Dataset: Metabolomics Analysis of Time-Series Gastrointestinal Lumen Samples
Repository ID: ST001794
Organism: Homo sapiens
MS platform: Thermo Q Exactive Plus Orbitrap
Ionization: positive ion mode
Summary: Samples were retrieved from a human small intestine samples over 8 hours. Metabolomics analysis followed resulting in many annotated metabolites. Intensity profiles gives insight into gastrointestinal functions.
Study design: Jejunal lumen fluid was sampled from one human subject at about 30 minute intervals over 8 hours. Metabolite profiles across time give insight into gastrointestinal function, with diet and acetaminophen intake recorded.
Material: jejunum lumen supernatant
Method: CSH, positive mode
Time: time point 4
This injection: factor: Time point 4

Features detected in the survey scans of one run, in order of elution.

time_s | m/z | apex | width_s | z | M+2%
536 | 198.1774 | 3.0e5 | 26 | - | -
537 | 196.1598 | 1.6e5 | 5 | - | -
537 | 158.0198 | 1.3e5 | 15 | - | -
538 | 214.0610 | 1.5e5 | 3 | - | -
539 | 218.1522 | 1.2e5 | 7 | - | -
539 | 700.6597 | 1.1e5 | 4 | - | -
540 | 196.1799 | 1.7e5 | 10 | - | -
540 | 602.8618 | 1.1e5 | 7 | - | -
541 | 214.1164 | 1.9e5 | 14 | - | -
541 | 140.9979 | 1.3e5 | 16 | - | -
541 | 196.1598 | 1.6e5 | 7 | - | -
542 | 533.5283 | 4.7e5 | 5 | 1 | -
542 | 210.0591 | 1.6e5 | 9 | - | -
542 | 805.5522 | 1.4e5 | 5 | - | -
542 | 717.6027 | 1.3e5 | 3 | - | -
542 | 414.8696 | 1.3e5 | 6 | - | -
542 | 1054.2997 | 1.2e5 | 3 | 1 | -
542 | 397.3803 | 1.4e5 | 8 | - | -
543 | 214.0542 | 1.2e5 | 3 | - | -
544 | 342.8700 | 1.1e5 | 5 | - | -
545 | 292.2267 | 1.1e5 | 2 | - | -
545 | 887.6919 | 2.5e5 | 5 | 1 | -
545 | 213.2293 | 2.2e5 | 2 | - | -
545 | 158.0353 | 1.3e5 | 14 | - | -
545 | 215.1058 | 1.2e5 | 7 | - | -
546 | 214.1489 | 7.3e5 | 8 | - | -
546 | 196.1808 | 1.7e5 | 15 | - | -
546 | 892.7598 | 1.3e5 | 5 | - | -
547 | 214.0349 | 7.2e5 | 8 | - | -
547 | 214.1130 | 1.7e5 | 11 | - | -
547 | 893.7626 | 1.4e5 | 2 | - | -
548 | 198.1775 | 2.8e5 | 10 | - | -
548 | 214.1095 | 3.4e5 | 19 | - | -
548 | 197.1682 | 1.2e5 | 5 | - | -
549 | 214.0643 | 2.0e5 | 6 | - | -
550 | 378.2991 | 1.5e5 | 2 | - | -
551 | 214.1459 | 7.2e5 | 3 | - | -
551 | 196.1597 | 1.6e5 | 6 | - | -
551 | 158.0199 | 1.2e5 | 9 | - | -
551 | 227.9562 | 1.1e5 | 6 | - | -
552 | 702.6760 | 1.5e5 | 4 | 1 | -
552 | 214.0326 | 7.2e5 | 7 | 1 | -
552 | 195.1865 | 1.5e5 | 5 | - | -
552 | 680.6935 | 1.0e5 | 2 | - | -
553 | 214.1061 | 4.7e5 | 8 | - | -
554 | 243.9425 | 1.2e5 | 2 | - | -
554 | 125.9867 | 1.3e5 | 5 | - | -
554 | 140.0687 | 1.2e5 | 6 | - | -
555 | 197.1682 | 1.1e5 | 4 | - | -
555 | 302.1417 | 1.4e5 | 2 | - | -
555 | 159.0272 | 1.4e5 | 11 | - | -
556 | 214.1454 | 6.8e5 | 3 | - | -
556 | 214.1214 | 1.2e5 | 5 | - | -
557 | 196.1606 | 1.4e5 | 4 | - | -
557 | 341.3176 | 1.5e5 | 10 | - | -
557 | 178.1234 | 1.2e5 | 4 | - | -
558 | 178.1345 | 1.3e5 | 4 | - | -
558 | 197.1683 | 1.1e5 | 8 | - | -
558 | 140.9976 | 1.1e5 | 15 | - | -
560 | 626.3517 | 1.8e5 | 2 | - | -
560 | 196.1591 | 1.7e5 | 5 | - | -
560 | 319.2451 | 1.1e5 | 4 | - | -
562 | 198.1775 | 3.2e5 | 27 | - | -
562 | 140.9977 | 1.2e5 | 11 | - | -
562 | 214.0308 | 6.6e5 | 2 | - | -
562 | 744.8536 | 1.4e5 | 3 | - | -
563 | 158.0206 | 1.2e5 | 4 | - | -
563 | 258.1507 | 2.3e5 | 56 | - | -
563 | 180.1026 | 1.5e5 | 8 | - | -
563 | 360.3252 | 1.2e5 | 5 | - | -
564 | 195.1865 | 1.3e5 | 6 | - | -
564 | 214.0642 | 1.5e5 | 12 | - | -
565 | 431.2402 | 1.1e5 | 2 | - | -
565 | 196.2202 | 1.0e5 | 15 | - | -
566 | 125.1078 | 5.9e5 | 28 | - | -
566 | 217.1055 | 3.1e5 | 169 | - | -
566 | 196.1620 | 1.6e5 | 5 | - | -
566 | 214.0352 | 6.7e5 | 5 | - | -
566 | 159.0272 | 1.3e5 | 24 | - | -
567 | 214.1476 | 7.3e5 | 16 | - | -
567 | 213.2289 | 1.7e5 | 8 | - | -
567 | 478.8452 | 1.5e5 | 7 | - | -
567 | 214.9576 | 1.5e5 | 18 | - | -
567 | 278.8943 | 1.3e5 | 6 | - | -
567 | 215.1058 | 1.3e5 | 6 | - | -
567 | 196.1810 | 1.7e5 | 16 | - | -
567 | 787.5813 | 1.4e5 | 4 | - | -
567 | 469.3304 | 1.3e5 | 2 | - | -
567 | 346.8821 | 1.1e5 | 5 | - | -
567 | 156.1389 | 1.1e5 | 3 | - | -
568 | 760.8246 | 1.1e5 | 3 | - | -
568 | 350.2553 | 1.7e5 | 9 | - | -
568 | 354.8959 | 1.5e5 | 14 | - | -
569 | 766.6525 | 2.1e5 | 5 | 1 | -
569 | 214.1509 | 4.7e5 | 7 | - | -
569 | 771.6083 | 3.1e5 | 5 | 1 | -
570 | 227.2074 | 1.5e5 | 4 | - | -
570 | 158.0199 | 1.2e5 | 7 | - | -
571 | 885.6773 | 7.4e5 | 5 | 1 | -
571 | 880.7225 | 4.9e5 | 5 | 1 | -
571 | 909.7554 | 2.0e5 | 6 | - | -
571 | 950.8007 | 1.2e5 | 4 | 1 | -
571 | 220.1681 | 1.1e5 | 5 | - | -
571 | 232.1151 | 1.1e5 | 107 | - | -
571 | 902.6539 | 1.0e5 | 3 | - | -
572 | 863.6946 | 1.3e5 | 4 | - | -
572 | 315.2113 | 1.8e5 | 24 | - | -
572 | 399.3960 | 1.1e5 | 10 | - | -
573 | 887.6831 | 1.7e5 | 5 | - | -
573 | 908.7518 | 1.9e5 | 4 | - | -
573 | 142.1596 | 1.2e5 | 2 | - | -
573 | 901.6500 | 1.1e5 | 5 | - | -
574 | 214.0330 | 7.5e5 | 12 | - | -
574 | 196.1204 | 1.1e5 | 9 | - | -
574 | 140.9979 | 1.2e5 | 7 | - | -
575 | 214.1508 | 5.5e5 | 8 | - | -
575 | 855.8213 | 2.1e5 | 4 | 1 | -
575 | 196.1598 | 1.5e5 | 15 | - | -
575 | 792.6556 | 4.6e5 | 5 | 1 | 11
575 | 799.7590 | 3.0e5 | 4 | 1 | -
575 | 841.8047 | 2.5e5 | 5 | 1 | -
575 | 1166.9600 | 1.3e5 | 5 | 1 | -
577 | 196.2195 | 1.1e5 | 3 | - | -
578 | 214.0309 | 6.8e5 | 6 | - | -
578 | 214.9574 | 1.7e5 | 12 | - | -
578 | 213.2286 | 1.7e5 | 15 | - | -
578 | 546.8334 | 1.3e5 | 9 | - | -
578 | 196.1193 | 1.1e5 | 7 | - | -
579 | 561.5602 | 1.4e5 | 3 | - | -
580 | 214.1447 | 4.9e5 | 10 | - | -
580 | 227.9561 | 1.0e5 | 8 | - | -
580 | 142.0043 | 4.1e5 | 39 | - | -
581 | 744.8543 | 2.0e5 | 3 | - | -
581 | 803.5467 | 6.6e5 | 32 | 1 | -
582 | 139.1235 | 7.5e5 | 42 | - | -
582 | 566.8908 | 1.4e5 | 4 | - | -
582 | 350.2315 | 1.1e5 | 5 | - | -
582 | 469.3306 | 1.5e5 | 12 | - | -
582 | 321.2608 | 1.3e5 | 8 | - | -
582 | 378.2993 | 1.3e5 | 2 | - | -
583 | 252.0467 | 2.4e5 | 78 | - | -
584 | 158.0198 | 1.3e5 | 13 | - | -
585 | 140.9978 | 1.2e5 | 2 | - | -
585 | 196.1809 | 1.5e5 | 5 | - | -
585 | 745.6491 | 1.4e5 | 4 | - | -
587 | 302.1418 | 1.2e5 | 3 | - | -
587 | 198.1963 | 1.3e5 | 5 | - | -
587 | 214.1235 | 1.1e5 | 7 | - | -
588 | 214.1130 | 2.6e5 | 11 | - | -
588 | 215.1058 | 1.3e5 | 21 | - | -
588 | 346.8818 | 1.1e5 | 4 | - | -
588 | 178.1345 | 1.2e5 | 4 | - | -
589 | 196.1809 | 1.8e5 | 9 | - | -
589 | 158.1909 | 2.0e5 | 11 | - | -
589 | 159.0272 | 1.4e5 | 8 | - | -
589 | 256.0473 | 1.0e5 | 20 | - | -
590 | 449.1556 | 1.1e5 | 5 | - | -
591 | 760.8254 | 1.1e5 | 9 | - | -
591 | 401.3753 | 1.1e5 | 5 | - | -
592 | 385.3802 | 1.2e5 | 10 | - | -
593 | 602.8621 | 1.5e5 | 2 | - | -
593 | 490.8713 | 1.4e5 | 6 | - | -
594 | 196.1598 | 1.7e5 | 8 | - | -
594 | 138.1283 | 1.9e5 | 13 | - | -
594 | 346.8821 | 1.3e5 | 2 | - | -
595 | 214.1061 | 5.0e5 | 51 | - | -
595 | 172.1340 | 1.1e5 | 2 | - | -
595 | 200.1927 | 1.6e5 | 15 | - | -
596 | 215.1058 | 1.4e5 | 10 | - | -
597 | 213.2296 | 1.6e5 | 4 | - | -
597 | 159.0272 | 1.3e5 | 14 | - | -
597 | 158.0351 | 1.2e5 | 4 | - | -
598 | 173.0791 | 2.9e5 | 27 | - | -
599 | 626.3506 | 1.4e5 | 4 | - | -
599 | 157.0841 | 1.2e5 | 5 | - | -
600 | 214.1164 | 2.1e5 | 3 | - | -
600 | 385.3802 | 1.5e5 | 6 | - | -
601 | 196.1597 | 1.8e5 | 3 | - | -
601 | 352.2473 | 1.7e5 | 13 | - | -
601 | 142.1595 | 1.1e5 | 3 | - | -
602 | 431.2399 | 1.2e5 | 3 | - | -
602 | 197.1683 | 1.1e5 | 13 | - | -
602 | 214.1451 | 6.8e5 | 6 | - | -
602 | 719.5760 | 1.8e5 | 5 | 1 | -
602 | 422.3279 | 1.3e5 | 5 | - | -
603 | 196.1203 | 1.1e5 | 9 | - | -
603 | 213.2286 | 1.7e5 | 5 | - | -
603 | 469.3306 | 1.3e5 | 10 | - | -
603 | 449.1557 | 1.0e5 | 2 | - | -
604 | 155.1548 | 1.1e5 | 2 | - | -
604 | 718.8545 | 1.1e5 | 6 | - | -
604 | 232.1151 | 1.1e5 | 23 | - | -
605 | 214.1493 | 7.8e5 | 10 | - | -
605 | 158.0198 | 1.2e5 | 4 | - | -
606 | 214.0296 | 4.9e5 | 3 | - | -
606 | 214.0677 | 1.5e5 | 5 | - | -
606 | 196.1597 | 1.5e5 | 13 | - | -
607 | 214.1437 | 3.0e5 | 3 | - | -
608 | 196.1802 | 1.6e5 | 5 | - | -
608 | 480.8425 | 1.2e5 | 7 | - | -
608 | 776.8134 | 1.2e5 | 3 | - | -
608 | 448.3516 | 1.1e5 | 3 | - | -
608 | 211.1943 | 2.8e5 | 112 | - | -
608 | 669.5603 | 1.8e5 | 3 | 1 | -
608 | 566.8906 | 1.3e5 | 4 | - | -
609 | 685.5343 | 1.1e5 | 2 | - | -
609 | 451.3629 | 1.1e5 | 6 | - | -
609 | 546.8333 | 1.5e5 | 5 | - | -
610 | 140.9977 | 1.1e5 | 4 | - | -
610 | 214.0299 | 4.9e5 | 3 | - | -
610 | 210.0591 | 1.5e5 | 10 | - | -
612 | 218.1523 | 1.2e5 | 4 | - | -
612 | 214.1095 | 3.5e5 | 12 | - | -
612 | 214.0679 | 1.7e5 | 16 | - | -
612 | 196.1807 | 1.7e5 | 4 | - | -
612 | 158.0355 | 1.4e5 | 3 | - | -
612 | 214.1204 | 1.1e5 | 6 | - | -
613 | 156.1390 | 1.2e5 | 7 | - | -
614 | 378.2993 | 1.2e5 | 3 | - | -
614 | 214.1461 | 7.1e5 | 4 | 1 | -
614 | 214.0374 | 2.1e5 | 2 | - | -
614 | 214.9576 | 2.1e5 | 4 | - | -
615 | 214.1164 | 1.7e5 | 12 | - | -
616 | 214.0333 | 7.7e5 | 18 | - | -
617 | 214.1501 | 5.7e5 | 4 | - | -
618 | 695.5765 | 3.3e5 | 5 | 1 | -
618 | 321.2606 | 1.7e5 | 2 | - | -
618 | 196.1809 | 1.5e5 | 10 | - | -
618 | 711.5491 | 1.2e5 | 4 | - | -
618 | 128.9540 | 1.2e5 | 6 | - | -
618 | 213.2287 | 2.2e5 | 6 | - | -
619 | 718.8552 | 1.1e5 | 2 | - | -
619 | 199.1816 | 1.1e5 | 14 | - | -
620 | 130.1619 | 2.0e5 | 3 | - | -
620 | 214.0642 | 1.2e5 | 5 | - | -
621 | 304.2622 | 1.9e5 | 8 | - | -
621 | 558.8594 | 1.1e5 | 6 | - | -
622 | 161.0075 | 1.2e5 | 3 | - | -
622 | 447.9057 | 1.1e5 | 3 | - | -
622 | 278.8944 | 1.3e5 | 11 | - | -
623 | 214.1159 | 1.7e5 | 4 | - | -
623 | 160.0150 | 1.2e5 | 3 | - | -
623 | 363.9311 | 1.1e5 | 5 | - | -
624 | 158.0198 | 1.3e5 | 4 | - | -
624 | 214.0302 | 4.8e5 | 3 | - | -
624 | 666.8382 | 1.4e5 | 2 | - | -
625 | 214.1492 | 7.3e5 | 7 | 1 | -
625 | 125.1078 | 6.1e5 | 66 | - | -
625 | 142.0043 | 4.7e5 | 37 | - | -
625 | 198.1775 | 2.9e5 | 54 | - | -
625 | 214.0370 | 2.8e5 | 3 | - | -
625 | 180.1027 | 1.6e5 | 5 | - | -
625 | 342.8698 | 1.2e5 | 4 | - | -
625 | 214.1212 | 1.1e5 | 5 | - | -
625 | 214.0644 | 1.5e5 | 9 | - | -
625 | 350.2555 | 1.5e5 | 2 | - | -
625 | 197.1682 | 1.1e5 | 9 | - | -
626 | 187.0582 | 2.6e5 | 291 | - | -
626 | 218.1523 | 1.1e5 | 6 | - | -
627 | 490.8714 | 1.5e5 | 16 | - | -
627 | 805.5526 | 1.2e5 | 7 | - | -
627 | 378.2994 | 1.2e5 | 4 | - | -
628 | 214.1165 | 1.9e5 | 6 | - | -
629 | 196.1600 | 1.8e5 | 13 | - | -
629 | 334.2366 | 2.3e5 | 10 | - | -
629 | 350.2315 | 1.4e5 | 3 | - | -
629 | 152.9477 | 1.2e5 | 3 | - | -
629 | 760.8248 | 1.1e5 | 4 | - | -
629 | 124.0874 | 1.1e5 | 5 | - | -
630 | 297.2631 | 1.6e5 | 28 | - | -
630 | 196.1806 | 1.6e5 | 5 | - | -
631 | 142.0043 | 3.2e5 | 2 | - | -
631 | 801.6962 | 1.7e5 | 5 | 1 | -
631 | 341.3177 | 1.3e5 | 4 | - | -
631 | 360.3250 | 1.1e5 | 5 | - | -
631 | 164.1369 | 1.1e5 | 5 | - | -
631 | 196.2195 | 1.1e5 | 4 | - | -
631 | 319.2451 | 1.1e5 | 9 | - | -
632 | 159.0272 | 1.8e5 | 27 | - | -
632 | 158.0353 | 1.3e5 | 12 | - | -
632 | 215.1058 | 1.2e5 | 3 | - | -
633 | 671.5766 | 2.5e5 | 5 | 1 | -
633 | 214.0678 | 2.1e5 | 10 | - | -
633 | 422.3280 | 1.7e5 | 4 | - | -
633 | 796.7417 | 1.2e5 | 5 | - | -
633 | 687.5497 | 1.1e5 | 3 | - | -
633 | 239.1496 | 1.0e5 | 5 | - | -
634 | 196.1604 | 1.7e5 | 13 | - | -
635 | 856.7789 | 2.8e5 | 5 | 1 | -
635 | 167.1549 | 1.5e5 | 11 | - | -
635 | 138.0920 | 1.2e5 | 2 | - | -
635 | 228.2335 | 1.1e5 | 8 | - | -
635 | 385.3480 | 1.8e5 | 5 | - | -
635 | 1167.9171 | 1.5e5 | 6 | - | -
636 | 214.1129 | 2.6e5 | 10 | - | -
636 | 774.6903 | 1.7e5 | 5 | - | -
636 | 214.0625 | 1.6e5 | 6 | - | -
636 | 172.1339 | 1.2e5 | 2 | - | -
636 | 800.7172 | 4.6e5 | 5 | - | -
636 | 799.6955 | 1.2e5 | 6 | - | -
637 | 367.3371 | 1.6e5 | 5 | - | -
637 | 196.1201 | 1.1e5 | 17 | - | -
637 | 773.6881 | 5.4e5 | 6 | - | -
637 | 793.6140 | 5.1e5 | 5 | 1 | 11
637 | 843.7658 | 2.4e5 | 5 | 1 | -
637 | 196.2212 | 1.2e5 | 10 | - | -
638 | 779.6464 | 2.6e5 | 6 | - | -
638 | 196.1812 | 1.7e5 | 10 | - | -
638 | 198.1971 | 1.5e5 | 8 | - | -
638 | 158.0639 | 1.1e5 | 12 | - | -
639 | 158.0353 | 1.5e5 | 15 | - | -
639 | 666.8384 | 1.4e5 | 5 | - | -
639 | 214.1168 | 1.3e5 | 9 | - | -
639 | 159.0272 | 1.4e5 | 16 | - | -
640 | 214.1061 | 5.2e5 | 76 | - | -
640 | 178.1346 | 1.4e5 | 6 | - | -
640 | 214.1230 | 1.1e5 | 3 | - | -
640 | 304.2622 | 1.9e5 | 6 | - | -
640 | 214.0679 | 1.6e5 | 6 | - | -
640 | 183.1945 | 1.2e5 | 6 | - | -
641 | 214.0638 | 1.4e5 | 7 | - | -
641 | 310.2390 | 1.4e5 | 4 | - | -
641 | 232.1151 | 1.1e5 | 74 | - | -
641 | 142.1596 | 1.4e5 | 7 | - | -
642 | 619.5084 | 1.8e5 | 3 | 1 | -
643 | 842.7637 | 4.7e5 | 5 | 1 | -
643 | 856.7794 | 2.9e5 | 4 | 1 | -
643 | 779.6461 | 2.8e5 | 5 | 1 | -
643 | 1167.9164 | 1.8e5 | 4 | 1 | -
643 | 534.4538 | 1.4e5 | 3 | - | -
643 | 828.7481 | 1.1e5 | 2 | - | -
643 | 135.1021 | 6.8e5 | 9 | - | -
643 | 369.3529 | 5.6e5 | 5 | 1 | -
643 | 800.7169 | 4.8e5 | 4 | 1 | 12
644 | 214.9577 | 2.1e5 | 4 | - | -
644 | 196.1804 | 1.6e5 | 7 | - | -
644 | 302.1417 | 1.3e5 | 6 | - | -
644 | 214.1513 | 4.2e5 | 2 | - | -
644 | 130.1621 | 1.8e5 | 4 | - | -
644 | 198.9575 | 1.1e5 | 8 | - | -
644 | 341.3175 | 1.4e5 | 9 | - | -
645 | 214.1197 | 1.2e5 | 6 | - | -
645 | 372.0479 | 1.1e5 | 5 | - | -
645 | 227.9560 | 1.1e5 | 4 | - | -
645 | 214.0645 | 1.7e5 | 3 | - | -
646 | 532.8600 | 1.2e5 | 2 | - | -
646 | 252.2330 | 1.1e5 | 3 | - | -
647 | 215.1058 | 1.3e5 | 13 | - | -
648 | 344.8672 | 1.1e5 | 4 | - | -
648 | 160.0150 | 1.3e5 | 14 | - | -
649 | 385.3804 | 1.9e5 | 11 | - | -
649 | 304.2622 | 1.6e5 | 19 | - | -
650 | 214.0327 | 7.4e5 | 5 | 1 | -
650 | 214.1512 | 4.1e5 | 3 | - | -
650 | 626.3507 | 1.5e5 | 2 | - | -
651 | 214.0642 | 1.9e5 | 7 | - | -
651 | 214.1201 | 1.2e5 | 6 | - | -
651 | 268.2280 | 1.1e5 | 8 | - | -
651 | 227.2074 | 2.2e5 | 5 | - | -
651 | 431.9188 | 1.3e5 | 7 | - | -
651 | 416.3749 | 1.2e5 | 3 | - | -
652 | 214.9576 | 2.2e5 | 10 | - | -
652 | 196.1600 | 1.5e5 | 7 | - | -
652 | 213.2286 | 2.2e5 | 9 | - | -
652 | 140.9976 | 1.2e5 | 4 | - | -
653 | 214.0297 | 4.4e5 | 5 | - | -
653 | 546.8331 | 1.5e5 | 9 | - | -
653 | 196.1620 | 1.3e5 | 6 | - | -
654 | 366.3744 | 1.4e5 | 3 | - | -
655 | 198.1967 | 1.4e5 | 2 | - | -
655 | 214.1095 | 2.8e5 | 10 | - | -
655 | 196.1809 | 1.7e5 | 5 | - | -
656 | 214.1448 | 5.8e5 | 9 | - | -
657 | 829.7277 | 1.5e5 | 4 | 1 | -
657 | 824.7729 | 1.2e5 | 3 | - | -
657 | 130.1617 | 2.4e5 | 3 | - | -
657 | 284.9113 | 1.4e5 | 8 | - | -
658 | 321.2607 | 1.4e5 | 6 | - | -
658 | 412.8549 | 1.3e5 | 5 | - | -
658 | 214.1473 | 7.7e5 | 3 | - | -
658 | 214.1170 | 1.9e5 | 8 | - | -
658 | 214.0679 | 1.8e5 | 6 | - | -
658 | 352.2473 | 1.7e5 | 13 | - | -
658 | 158.0197 | 1.3e5 | 5 | - | -
658 | 708.8261 | 1.0e5 | 7 | - | -
659 | 881.7604 | 1.4e5 | 4 | - | -
659 | 214.0629 | 1.3e5 | 4 | - | -
660 | 142.0043 | 3.8e5 | 14 | - | -
660 | 196.2206 | 1.1e5 | 9 | - | -
660 | 214.0304 | 6.4e5 | 2 | - | -
660 | 598.8502 | 3.1e5 | 121 | - | -
660 | 159.0272 | 1.3e5 | 24 | - | -
660 | 907.7759 | 1.2e5 | 3 | 1 | -
660 | 360.3252 | 1.1e5 | 3 | - | -
661 | 214.1501 | 6.3e5 | 4 | - | -
661 | 237.0766 | 1.9e5 | 9 | - | -
662 | 158.0353 | 1.3e5 | 12 | - | -
662 | 588.8214 | 1.1e5 | 17 | - | -
662 | 350.2554 | 1.4e5 | 8 | - | -
663 | 854.8293 | 1.2e5 | 4 | - | -
